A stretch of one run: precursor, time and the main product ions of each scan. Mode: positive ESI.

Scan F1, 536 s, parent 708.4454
m/z | rel. int.
184.074 | 1.00
211.134 | 0.82
498.285 | 0.18
212.137 | 0.15
210.126 | 0.09
185.074 | 0.07
568.554 | 0.06
408.319 | 0.06
421.329 | 0.06
233.014 | 0.05
189.010 | 0.05
354.233 | 0.04
355.281 | 0.04
209.191 | 0.04
523.351 | 0.04
252.117 | 0.04
197.115 | 0.04
609.658 | 0.04
209.114 | 0.04
539.366 | 0.04
147.119 | 0.04
173.079 | 0.03

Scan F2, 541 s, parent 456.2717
m/z | rel. int.
211.134 | 1.00
183.101 | 0.29
210.127 | 0.12
212.137 | 0.10
182.097 | 0.06
197.121 | 0.04
152.111 | 0.03
253.902 | 0.03
176.071 | 0.03
366.775 | 0.02
362.042 | 0.02
297.797 | 0.02
108.092 | 0.02
208.089 | 0.02
168.079 | 0.02
237.040 | 0.02
195.098 | 0.02

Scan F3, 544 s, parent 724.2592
m/z | rel. int.
683.232 | 1.00
685.233 | 0.46
684.238 | 0.36
686.232 | 0.10
101.072 | 0.07
667.199 | 0.07
669.191 | 0.03
701.245 | 0.03
211.133 | 0.02
668.203 | 0.02
683.160 | 0.02

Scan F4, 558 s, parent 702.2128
m/z | rel. int.
355.069 | 1.00
299.061 | 0.70
359.026 | 0.58
285.009 | 0.42
356.070 | 0.40
184.071 | 0.39
223.065 | 0.34
167.055 | 0.33
429.087 | 0.25
371.098 | 0.23
341.018 | 0.16
373.080 | 0.16
300.063 | 0.15
357.067 | 0.15
297.082 | 0.14
360.029 | 0.14
225.048 | 0.14
286.009 | 0.13
281.054 | 0.13
303.018 | 0.12
267.000 | 0.12
445.119 | 0.10

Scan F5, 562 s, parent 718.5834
m/z | rel. int.
538.518 | 1.00
184.074 | 0.50
300.290 | 0.39
264.268 | 0.33
282.279 | 0.31
556.527 | 0.27
539.525 | 0.26
520.506 | 0.20
557.539 | 0.18
318.298 | 0.09
185.072 | 0.06
310.312 | 0.06
256.261 | 0.06
319.298 | 0.06
233.144 | 0.05
301.292 | 0.05
558.526 | 0.05
265.252 | 0.05
540.541 | 0.05
541.530 | 0.05
298.270 | 0.05
184.105 | 0.04

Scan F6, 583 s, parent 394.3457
m/z | rel. int.
394.343 | 1.00
134.096 | 0.19
268.182 | 0.16
322.253 | 0.10
135.100 | 0.07
323.257 | 0.06
268.302 | 0.06
379.328 | 0.06
269.185 | 0.05
173.096 | 0.05
133.930 | 0.05
184.113 | 0.04
183.104 | 0.04
275.190 | 0.04
184.898 | 0.04
324.257 | 0.04
123.042 | 0.04
236.147 | 0.04
155.082 | 0.04
300.807 | 0.04
279.104 | 0.04
265.199 | 0.04

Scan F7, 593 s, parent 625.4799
m/z | rel. int.
622.027 | 1.00
623.032 | 0.46
540.008 | 0.15
541.009 | 0.07
477.989 | 0.06
625.477 | 0.05
455.987 | 0.05
623.467 | 0.04
558.016 | 0.04
478.986 | 0.03
413.974 | 0.03
475.995 | 0.03
415.972 | 0.03
331.955 | 0.02
393.968 | 0.02

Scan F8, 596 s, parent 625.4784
m/z | rel. int.
622.028 | 1.00
623.032 | 0.45
540.006 | 0.11
477.993 | 0.09
625.481 | 0.08
541.013 | 0.05
623.465 | 0.04
558.016 | 0.04
475.992 | 0.04
331.954 | 0.03
455.988 | 0.03
393.969 | 0.03
559.023 | 0.03
333.953 | 0.03
415.973 | 0.02
245.939 | 0.02
456.991 | 0.02
373.963 | 0.02

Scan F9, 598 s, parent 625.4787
m/z | rel. int.
622.029 | 1.00
623.031 | 0.55
540.003 | 0.11
625.479 | 0.08
558.014 | 0.07
477.989 | 0.05
623.464 | 0.04
541.017 | 0.04
289.941 | 0.03
393.971 | 0.03
415.972 | 0.03
475.991 | 0.03
455.984 | 0.02
413.988 | 0.02

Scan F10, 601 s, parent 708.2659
m/z | rel. int.
667.238 | 1.00
669.234 | 0.55
668.241 | 0.40
670.238 | 0.18
651.206 | 0.09
433.121 | 0.08
685.251 | 0.07
687.239 | 0.06
667.738 | 0.06
653.203 | 0.05
671.221 | 0.05
333.065 | 0.05
686.261 | 0.04
668.732 | 0.04
652.208 | 0.03
383.085 | 0.03
708.271 | 0.02
667.334 | 0.02

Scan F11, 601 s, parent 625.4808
m/z | rel. int.
622.030 | 1.00
623.032 | 0.49
540.004 | 0.14
625.480 | 0.12
558.017 | 0.06
477.989 | 0.04
332.231 | 0.04
475.993 | 0.04
541.012 | 0.04
413.977 | 0.04
393.973 | 0.04
623.465 | 0.03
455.983 | 0.03
331.953 | 0.03
415.982 | 0.02
478.990 | 0.02

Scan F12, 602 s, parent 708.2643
m/z | rel. int.
667.236 | 1.00
669.235 | 0.50
668.239 | 0.35
651.205 | 0.13
670.241 | 0.11
685.246 | 0.08
668.743 | 0.06
671.220 | 0.06
333.068 | 0.05
687.241 | 0.05
686.252 | 0.04
653.220 | 0.04
433.115 | 0.04
667.747 | 0.04
708.255 | 0.03
142.939 | 0.03
611.177 | 0.02

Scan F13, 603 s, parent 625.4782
m/z | rel. int.
622.029 | 1.00
623.031 | 0.51
540.004 | 0.14
625.479 | 0.14
477.990 | 0.07
558.019 | 0.06
541.015 | 0.05
393.967 | 0.05
332.229 | 0.04
233.153 | 0.04
475.996 | 0.04
623.465 | 0.03
331.957 | 0.03
455.994 | 0.03
287.949 | 0.02
415.975 | 0.02
542.004 | 0.02
394.972 | 0.02
413.981 | 0.02

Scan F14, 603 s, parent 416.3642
m/z | rel. int.
151.075 | 1.00
191.105 | 0.36
177.091 | 0.21
152.077 | 0.20
150.067 | 0.12
416.365 | 0.10
205.121 | 0.10
163.075 | 0.08
122.072 | 0.07
176.080 | 0.06
135.080 | 0.05
371.237 | 0.05
153.084 | 0.05
163.112 | 0.04
284.818 | 0.04
109.065 | 0.04
369.261 | 0.03
123.119 | 0.03
399.178 | 0.03
291.186 | 0.03
174.102 | 0.03
144.037 | 0.03

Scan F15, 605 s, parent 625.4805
m/z | rel. int.
622.028 | 1.00
623.031 | 0.43
625.480 | 0.40
540.004 | 0.11
541.009 | 0.07
332.230 | 0.05
233.152 | 0.05
219.137 | 0.04
623.461 | 0.04
558.012 | 0.04
477.991 | 0.04
475.995 | 0.04
393.969 | 0.04
455.985 | 0.03
415.980 | 0.03
189.122 | 0.02
290.931 | 0.02
476.991 | 0.02

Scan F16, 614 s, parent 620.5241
m/z | rel. int.
540.004 | 1.00
477.990 | 0.37
558.019 | 0.28
393.969 | 0.25
475.996 | 0.19
413.977 | 0.14
455.984 | 0.14
415.972 | 0.12
541.008 | 0.11
351.960 | 0.10
274.933 | 0.08
329.960 | 0.08
289.940 | 0.07
331.951 | 0.07
457.984 | 0.07
204.975 | 0.06
433.983 | 0.06
287.944 | 0.05
602.023 | 0.05
353.956 | 0.04
208.961 | 0.04
309.951 | 0.04

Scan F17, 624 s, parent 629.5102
m/z | rel. int.
629.511 | 1.00
627.493 | 0.87
626.475 | 0.13
260.132 | 0.08
461.303 | 0.06
191.101 | 0.06
268.001 | 0.06
332.229 | 0.06
333.229 | 0.05
355.312 | 0.05
299.073 | 0.05
177.974 | 0.05
347.020 | 0.05
209.006 | 0.05
257.954 | 0.05
369.105 | 0.05
391.868 | 0.05
138.919 | 0.05
176.073 | 0.05
403.748 | 0.05
611.100 | 0.05
345.175 | 0.05

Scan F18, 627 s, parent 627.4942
m/z | rel. int.
627.495 | 1.00
625.483 | 0.28
332.235 | 0.07
624.032 | 0.07
625.050 | 0.06
233.154 | 0.06
262.167 | 0.05
303.263 | 0.05
337.110 | 0.04
224.012 | 0.04
625.400 | 0.04
303.015 | 0.04
135.080 | 0.04
225.047 | 0.04
184.889 | 0.04
567.428 | 0.04
408.973 | 0.04
566.457 | 0.04
204.154 | 0.04
335.297 | 0.04
259.201 | 0.04
559.997 | 0.04

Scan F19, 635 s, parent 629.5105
m/z | rel. int.
629.512 | 1.00
627.491 | 0.42
355.068 | 0.07
139.071 | 0.06
553.382 | 0.06
221.196 | 0.05
573.485 | 0.05
613.527 | 0.05
175.037 | 0.05
286.960 | 0.04
570.424 | 0.04
612.508 | 0.04
351.962 | 0.04
274.093 | 0.04
109.104 | 0.04
193.009 | 0.04
146.103 | 0.04
371.096 | 0.04
373.225 | 0.04
140.068 | 0.04
82.945 | 0.04
224.061 | 0.04

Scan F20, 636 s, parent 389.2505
m/z | rel. int.
389.249 | 1.00
387.231 | 0.18
333.163 | 0.07
387.274 | 0.07
140.986 | 0.06
149.095 | 0.06
162.054 | 0.06
328.182 | 0.06
149.047 | 0.05

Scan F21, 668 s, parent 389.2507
m/z | rel. int.
389.251 | 1.00
387.267 | 0.21
387.237 | 0.18
167.175 | 0.08
164.142 | 0.07
387.176 | 0.06
278.289 | 0.06
249.900 | 0.06
150.024 | 0.05
213.115 | 0.05
322.963 | 0.05

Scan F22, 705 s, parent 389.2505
m/z | rel. int.
389.248 | 1.00
387.233 | 0.36
387.274 | 0.09
331.197 | 0.08
283.131 | 0.08
332.213 | 0.07
306.102 | 0.06
134.962 | 0.06
202.854 | 0.05

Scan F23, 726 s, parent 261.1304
m/z | rel. int.
261.130 | 1.00
189.092 | 0.10
148.075 | 0.07
192.129 | 0.07
259.123 | 0.06
133.065 | 0.06
219.143 | 0.06
217.144 | 0.05
105.072 | 0.05
145.083 | 0.05
147.094 | 0.05
138.096 | 0.05
174.129 | 0.05
206.123 | 0.05
136.086 | 0.05
173.107 | 0.05
177.010 | 0.05
202.128 | 0.05
124.085 | 0.04
122.076 | 0.04
228.154 | 0.04
245.151 | 0.04

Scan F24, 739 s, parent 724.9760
m/z | rel. int.
701.959 | 1.00
703.959 | 0.53
683.948 | 0.30
711.959 | 0.25
681.948 | 0.16
702.968 | 0.16
685.950 | 0.11
663.949 | 0.09
582.018 | 0.08
704.968 | 0.07
637.960 | 0.06
713.949 | 0.06
602.027 | 0.06
724.974 | 0.04
643.942 | 0.04
541.636 | 0.04
560.991 | 0.04
703.902 | 0.03
684.949 | 0.03
619.944 | 0.03
661.954 | 0.03
622.038 | 0.03

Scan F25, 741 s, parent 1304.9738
m/z | rel. int.
701.962 | 1.00
703.959 | 0.42
683.947 | 0.21
1304.972 | 0.17
702.966 | 0.16
711.956 | 0.13
685.946 | 0.08
704.965 | 0.05
713.952 | 0.05
681.953 | 0.02
684.953 | 0.02

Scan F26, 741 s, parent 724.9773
m/z | rel. int.
701.961 | 1.00
703.954 | 0.47
683.952 | 0.24
711.956 | 0.16
582.019 | 0.15
702.967 | 0.15
681.955 | 0.12
602.021 | 0.08
685.952 | 0.05
713.940 | 0.04
704.962 | 0.04
663.941 | 0.04
637.947 | 0.04
623.032 | 0.03
712.970 | 0.02
622.022 | 0.02
603.024 | 0.02
661.937 | 0.02

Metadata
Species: Mus musculus
MS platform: impact
Material: caecum tissue
Extract: methanol-water (1:1)
Health: healthy
Method: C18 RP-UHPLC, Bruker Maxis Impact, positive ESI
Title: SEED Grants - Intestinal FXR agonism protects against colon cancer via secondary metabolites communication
